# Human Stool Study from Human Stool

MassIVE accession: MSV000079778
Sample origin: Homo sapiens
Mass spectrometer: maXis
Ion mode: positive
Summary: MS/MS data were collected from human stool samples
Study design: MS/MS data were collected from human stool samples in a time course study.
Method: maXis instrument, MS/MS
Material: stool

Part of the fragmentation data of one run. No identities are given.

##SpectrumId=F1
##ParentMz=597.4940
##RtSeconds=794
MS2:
597.493 / 1000; 301.217 / 169;
319.265 / 88; 302.220 / 31;
320.268 / 13; 303.227 / 8;
321.272 / 7; 248.260 / 6;
179.184 / 6; 266.260 / 6
$$$$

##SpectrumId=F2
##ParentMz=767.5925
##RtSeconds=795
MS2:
357.283 / 1000; 358.288 / 271;
339.274 / 104; 359.288 / 71;
321.262 / 58; 221.156 / 57;
235.169 / 52; 195.141 / 47;
184.078 / 45; 135.118 / 43
$$$$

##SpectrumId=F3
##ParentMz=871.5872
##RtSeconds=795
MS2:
871.582 / 1000; 593.284 / 812;
592.277 / 415; 533.262 / 400;
594.285 / 308; 534.263 / 265;
233.998 / 56; 563.810 / 56;
479.203 / 53; 111.117 / 50
$$$$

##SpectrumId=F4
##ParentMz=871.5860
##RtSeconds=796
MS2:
871.582 / 1000; 593.283 / 673;
533.268 / 355; 594.289 / 346;
592.276 / 300; 595.289 / 126;
534.262 / 126; 593.351 / 85;
561.290 / 58; 535.250 / 53
$$$$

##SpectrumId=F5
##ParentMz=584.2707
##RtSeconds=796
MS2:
299.142 / 1000; 286.136 / 265;
300.145 / 147; 301.155 / 60;
269.125 / 56; 584.266 / 47;
227.123 / 46; 191.145 / 42;
143.090 / 41; 539.545 / 40
$$$$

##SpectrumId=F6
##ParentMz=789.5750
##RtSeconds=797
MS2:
789.576 / 1000; 184.077 / 172;
486.275 / 121; 358.282 / 118;
786.631 / 105; 768.570 / 99;
333.240 / 93; 177.109 / 89;
415.289 / 84; 787.722 / 83
$$$$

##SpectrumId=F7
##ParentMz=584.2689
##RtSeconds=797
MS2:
299.142 / 1000; 286.134 / 238;
300.145 / 166; 584.271 / 57;
287.138 / 54; 271.148 / 51;
226.108 / 51; 301.154 / 49;
297.122 / 49; 227.119 / 43
$$$$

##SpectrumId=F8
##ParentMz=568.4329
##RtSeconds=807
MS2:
197.134 / 1000; 145.104 / 856;
157.103 / 850; 173.135 / 795;
159.120 / 793; 133.103 / 756;
105.072 / 700; 160.125 / 676;
209.135 / 654; 210.136 / 578
$$$$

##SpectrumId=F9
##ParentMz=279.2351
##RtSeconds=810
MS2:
149.024 / 1000; 97.074 / 150;
95.089 / 138; 122.079 / 138;
206.097 / 133; 119.088 / 127;
261.136 / 127; 164.086 / 122;
117.067 / 112; 235.856 / 112
$$$$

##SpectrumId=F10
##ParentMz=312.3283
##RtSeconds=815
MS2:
312.328 / 1000; 162.045 / 127;
133.103 / 107; 288.011 / 105;
165.129 / 103; 147.076 / 102;
200.151 / 100; 187.111 / 99;
155.080 / 95; 184.164 / 95
$$$$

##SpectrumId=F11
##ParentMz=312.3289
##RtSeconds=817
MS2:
312.328 / 1000; 231.953 / 119;
268.310 / 112; 136.882 / 111;
161.140 / 109; 272.174 / 107;
179.016 / 106; 254.170 / 96;
142.079 / 94; 124.086 / 91
$$$$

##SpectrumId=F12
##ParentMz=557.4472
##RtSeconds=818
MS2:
557.446 / 1000; 270.285 / 101;
284.298 / 83; 285.297 / 77;
288.294 / 70; 555.566 / 68;
253.272 / 66; 536.526 / 62;
537.564 / 59; 332.323 / 57
$$$$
